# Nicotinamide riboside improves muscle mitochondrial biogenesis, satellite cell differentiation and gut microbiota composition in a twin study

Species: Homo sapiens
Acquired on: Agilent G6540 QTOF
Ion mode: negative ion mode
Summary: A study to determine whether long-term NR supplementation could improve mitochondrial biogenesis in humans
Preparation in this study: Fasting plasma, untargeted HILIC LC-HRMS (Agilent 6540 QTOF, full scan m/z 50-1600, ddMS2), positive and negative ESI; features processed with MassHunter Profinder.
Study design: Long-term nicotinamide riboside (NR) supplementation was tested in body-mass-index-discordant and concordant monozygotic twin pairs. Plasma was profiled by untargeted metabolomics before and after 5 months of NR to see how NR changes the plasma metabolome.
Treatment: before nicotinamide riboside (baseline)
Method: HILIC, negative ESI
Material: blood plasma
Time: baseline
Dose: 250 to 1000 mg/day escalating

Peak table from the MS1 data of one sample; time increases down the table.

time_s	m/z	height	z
43	592.997	1.2e3	-
43	547.002	1.2e3	-
43	550.997	1.1e3	-
43	673.006	1.0e3	-
43	769.007	1.0e3	-
43	803.007	8.9e2	-
43	1035.006	8.5e2	-
43	278.991	8.2e2	-
43	329.000	8.1e2	-
43	497.002	1.2e3	-
43	671.006	1.0e3	-
43	743.006	9.4e2	-
43	797.013	8.5e2	-
43	919.010	8.0e2	-
44	471.001	1.2e3	-
44	711.014	1.1e3	-
44	634.995	1.0e3	-
44	821.005	1.0e3	-
44	232.986	8.5e2	-
45	837.001	8.4e2	-
46	456.997	1.2e3	-
46	520.992	1.1e3	-
46	344.991	1.1e3	-
46	236.980	9.6e2	-
46	236.997	9.1e2	-
46	817.002	8.9e2	-
46	304.998	8.8e2	-
46	881.007	8.1e2	-
46	792.531	8.0e2	-
46	512.998	1.0e3	-
46	286.991	9.7e2	-
47	360.992	1.2e3	-
47	552.998	1.1e3	-
47	602.999	1.1e3	-
47	643.004	1.0e3	-
47	781.005	8.8e2	-
48	396.998	1.1e3	-
48	406.991	1.0e3	-
48	734.997	9.2e2	-
48	588.994	8.9e2	-
49	436.994	1.3e3	-
49	455.001	1.2e3	-
49	430.996	1.0e3	-
49	782.999	9.6e2	-
49	768.998	9.3e2	-
50	758.999	1.0e3	-
50	875.011	8.2e2	-
51	226.992	9.9e2	-
51	870.546	9.2e2	-
51	722.997	1.2e3	-
52	666.997	1.1e3	-
52	256.989	1.0e3	-
52	538.995	9.9e2	-
52	721.007	8.9e2	-
52	360.998	8.0e2	-
53	707.007	9.5e2	-
53	528.997	9.3e2	-
53	901.009	9.0e2	-
53	1023.006	8.6e2	-
53	254.989	1.1e3	-
53	695.010	1.1e3	-
53	617.004	8.5e2	-
53	809.014	8.3e2	-
54	452.992	1.1e3	-
54	751.004	1.1e3	-
54	291.003	8.7e2	-
54	849.003	8.6e2	-
54	739.008	1.3e3	-
54	552.999	1.2e3	-
54	521.003	9.5e2	-
54	773.002	9.4e2	-
54	404.991	9.2e2	-
54	511.005	9.1e2	-
54	703.005	8.9e2	-
55	656.996	9.6e2	-
55	502.992	9.3e2	-
55	632.996	9.2e2	-
55	829.004	8.7e2	-
55	823.007	8.3e2	-
55	364.996	8.1e2	-
56	561.002	1.2e3	-
56	525.002	9.6e2	-
56	371.002	9.3e2	-
56	280.984	8.9e2	-
56	899.016	8.6e2	-
56	256.984	8.5e2	-
56	300.995	8.5e2	-
56	546.997	1.2e3	-
56	286.983	9.5e2	-
56	366.998	8.9e2	-
57	815.550	9.6e2	-
57	600.995	8.5e2	-
57	298.993	8.0e2	-
57	845.011	8.0e2	-
57	456.993	1.2e3	-
57	653.007	9.8e2	-
58	553.002	9.3e2	-
58	362.996	9.1e2	-
59	637.008	1.2e3	-
59	405.004	8.3e2	-
61	513.000	1.3e3	-
61	481.004	1.3e3	-
61	442.995	1.2e3	-
61	661.004	1.2e3	-
61	556.996	1.1e3	-
61	392.991	1.1e3	-
61	518.995	1.1e3	-
61	298.996	1.1e3	-
61	737.002	1.1e3	-
61	684.997	1.0e3	-
61	362.987	1.0e3	-
61	659.000	9.9e2	-
61	611.003	9.7e2	-
61	1003.019	9.6e2	-
61	777.001	9.2e2	-
61	688.998	9.1e2	-
61	827.006	8.9e2	-
61	881.004	8.7e2	-
61	933.007	8.0e2	-
62	655.000	1.3e3	-
62	542.998	1.3e3	-
62	494.996	1.3e3	-
62	594.998	1.2e3	-
62	431.001	1.2e3	-
62	695.004	1.2e3	-
62	502.998	1.2e3	-
62	563.004	1.2e3	-
62	683.001	1.2e3	-
62	396.993	1.2e3	-
62	474.995	1.2e3	-
62	707.000	1.2e3	-
62	785.006	1.2e3	-
62	633.000	1.2e3	-
62	590.996	1.2e3	-
62	346.993	1.2e3	-
62	388.996	1.2e3	-
62	256.995	1.2e3	-
62	250.996	1.2e3	-
62	282.999	1.1e3	-
62	648.997	1.1e3	-
62	669.005	1.1e3	-
62	378.996	1.1e3	-
62	460.994	1.1e3	-
62	705.000	1.1e3	-
62	809.006	1.1e3	-
62	609.000	1.1e3	-
62	667.003	1.1e3	-
62	528.998	1.1e3	-
62	640.993	1.1e3	-
62	560.999	1.1e3	-
62	348.995	1.0e3	-
62	574.999	1.0e3	-
62	813.005	1.0e3	-
62	653.000	9.8e2	-
62	293.175	9.8e2	-
62	759.004	9.8e2	-
62	569.000	9.7e2	-
62	763.002	9.3e2	-
62	310.993	9.1e2	-
62	833.007	9.1e2	-
62	757.007	8.9e2	-
62	944.997	8.6e2	-
62	744.999	8.6e2	-
62	278.988	8.6e2	-
62	266.991	8.5e2	-
62	238.995	8.5e2	-
62	857.007	8.5e2	-
62	837.013	8.2e2	-
62	953.014	8.2e2	-
62	943.013	8.1e2	-
62	791.005	8.1e2	-
62	775.015	8.1e2	-
62	723.005	1.3e3	-
62	719.003	1.2e3	-
62	192.990	1.2e3	-
62	565.000	1.2e3	-
62	176.998	1.2e3	-
62	643.009	1.2e3	-
62	721.000	1.2e3	-
62	584.997	1.2e3	-
62	613.003	1.2e3	-
62	428.997	1.2e3	-
62	577.002	1.1e3	-
62	679.004	1.1e3	-
62	673.004	1.1e3	-
62	731.004	1.1e3	-
62	675.001	1.1e3	-
62	593.000	1.1e3	-
62	190.994	1.1e3	-
62	705.008	1.0e3	-
62	839.004	1.0e3	-
62	729.003	9.9e2	-
62	787.009	9.9e2	-
62	701.006	9.8e2	-
62	727.006	9.7e2	-
62	651.005	9.6e2	-
62	618.996	9.6e2	-
62	779.005	9.6e2	-
62	733.004	9.5e2	-
62	703.003	9.5e2	-
62	843.007	9.4e2	-
62	869.005	9.3e2	-
62	765.008	9.3e2	-
62	204.992	9.2e2	-
62	797.005	8.9e2	-
62	741.012	8.8e2	-
62	799.007	8.7e2	-
62	983.005	8.6e2	-
62	134.865	8.6e2	-
62	852.996	8.6e2	-
62	867.006	8.4e2	-
62	939.000	8.4e2	-
62	887.005	8.3e2	-
62	847.014	8.2e2	-
62	885.020	8.2e2	-
62	271.001	8.0e2	-
62	805.010	8.0e2	-
63	168.990	1.3e3	-
63	280.986	1.3e3	-
63	354.995	1.2e3	-
63	508.993	1.2e3	-
63	506.998	1.2e3	-
63	671.001	1.2e3	-
63	617.003	1.1e3	-
63	316.988	1.1e3	-
63	1033.996	1.0e3	-
63	747.003	1.0e3	-
63	272.995	9.7e2	-
63	649.004	9.4e2	-
63	777.007	8.7e2	-
63	260.995	8.4e2	-
63	811.008	8.3e2	-
64	486.997	1.2e3	-
64	496.998	1.2e3	-
64	444.992	1.2e3	-
64	292.992	1.2e3	-
64	662.998	1.1e3	-
64	643.001	9.5e2	-
64	841.005	9.1e2	-
64	781.002	8.5e2	-
64	392.986	9.9e2	-
64	713.008	8.5e2	-
65	739.005	9.6e2	-
65	342.988	1.2e3	-
65	536.997	1.1e3	-
66	432.993	1.1e3	-
66	769.009	1.0e3	-
66	676.998	9.4e2	-
66	286.987	9.3e2	-
67	572.998	1.2e3	-
67	478.995	1.0e3	-
67	607.001	9.5e2	-
67	807.006	9.2e2	-
67	713.000	1.1e3	-
67	544.994	9.3e2	-
67	212.980	8.6e2	-
68	488.992	9.6e2	-
68	771.008	8.8e2	-
68	394.996	8.8e2	-
68	939.000	8.0e2	-
68	588.332	1.2e3	-
68	525.003	1.0e3	-
68	666.997	1.0e3	-
69	558.330	9.3e2	-
69	524.336	8.4e2	-
70	398.994	1.1e3	-
70	693.008	1.0e3	-
70	381.000	8.5e2	-
70	787.009	8.3e2	-
70	634.334	1.3e3	-
70	522.998	1.1e3	-
70	546.991	8.8e2	-
70	405.003	8.4e2	-
70	366.994	8.4e2	-
71	663.002	1.2e3	-
71	420.993	1.2e3	-
71	320.997	1.0e3	-
71	597.004	9.8e2	-
71	699.004	9.2e2	-
71	545.002	8.9e2	-
71	805.006	8.1e2	-
71	534.997	1.3e3	-
71	632.316	1.0e3	-
71	428.993	1.0e3	-
71	761.007	8.5e2	-
72	402.995	1.2e3	-
72	538.996	1.2e3	-
72	468.991	1.0e3	-
72	651.004	9.7e2	-
72	372.994	9.2e2	-
72	693.000	8.7e2	-
72	168.992	8.1e2	-
73	532.997	1.2e3	-
73	609.005	9.2e2	-
73	268.988	1.2e3	-
73	314.988	1.2e3	-
73	743.006	8.9e2	-
73	430.994	8.7e2	-
73	559.003	8.7e2	-
73	574.996	8.0e2	-
74	304.987	1.2e3	-
74	569.006	8.3e2	-
75	316.992	1.1e3	-
75	614.345	1.0e3	-
75	735.001	9.3e2	-
75	236.981	8.1e2	-
75	460.999	9.1e2	-
76	412.991	9.3e2	-
76	1111.691	8.2e2	-
76	624.992	8.2e2	-
76	290.988	8.2e2	-
76	336.992	1.1e3	-
76	508.339	8.4e2	-
77	697.003	1.1e3	-
77	433.001	9.6e2	-
77	550.994	8.7e2	-
78	701.000	1.1e3	-
78	506.325	8.6e2	-
78	823.017	8.1e2	-
78	410.994	9.8e2	-
78	280.986	8.7e2	-
78	805.022	8.4e2	-
79	367.000	1.3e3	-
79	1085.676	1.2e3	-
79	537.003	1.1e3	-
79	596.999	1.1e3	-
79	373.002	1.0e3	-
79	683.002	9.7e2	-
79	693.013	8.4e2	-
79	843.006	8.1e2	-
79	338.995	1.2e3	-
79	380.994	1.0e3	-
79	228.991	1.0e3	-
79	501.000	1.0e3	-
79	442.994	9.9e2	-
79	284.998	9.7e2	-
79	388.994	9.1e2	-
79	522.995	9.1e2	-
79	595.006	9.0e2	-
79	637.007	8.4e2	-
79	659.001	8.1e2	-
79	763.011	8.0e2	-
80	582.999	1.1e3	-
80	254.990	9.6e2	-
80	558.994	9.0e2	-
80	813.010	8.0e2	-
81	268.991	1.2e3	-
81	546.997	1.1e3	-
81	421.000	1.0e3	-
81	1554.996	1.0e3	1
81	669.001	9.6e2	-
81	551.001	9.2e2	-
81	741.006	8.5e2	-
81	843.016	8.4e2	-
81	435.003	1.2e3	-
81	470.997	1.2e3	-
81	362.988	1.1e3	-
81	1025.630	9.5e2	-
81	503.000	8.6e2	-
81	599.007	8.5e2	-
81	460.993	8.5e2	-
81	635.005	8.4e2	-
82	1103.652	1.1e3	1
82	657.003	9.8e2	-
82	608.998	9.3e2	-
82	557.000	8.1e2	-
82	318.991	1.0e3	-
82	304.992	8.9e2	-
82	565.004	8.8e2	-
82	291.000	8.5e2	-
82	242.988	8.4e2	-
83	537.000	1.1e3	-
83	424.989	8.6e2	-
83	769.005	8.5e2	-
83	779.009	8.3e2	-
83	562.315	8.0e2	-
84	400.997	1.2e3	-
84	492.998	1.1e3	-
84	526.999	1.1e3	-
84	250.994	1.0e3	-
84	446.999	8.6e2	-
84	247.001	8.5e2	-
84	440.994	1.0e3	-
84	306.994	1.0e3	-
84	729.002	9.3e2	-
85	619.005	1.2e3	-
85	482.995	1.2e3	-
85	713.005	1.1e3	-
85	286.987	1.0e3	-
85	739.000	1.0e3	-
85	526.314	1.0e3	-
85	589.006	9.9e2	-
85	803.007	8.1e2	-
85	332.994	8.0e2	-
86	585.002	1.3e3	-
86	396.997	1.1e3	-
86	712.996	9.9e2	-
86	653.000	9.4e2	-
86	691.010	9.0e2	-
86	556.991	8.7e2	3
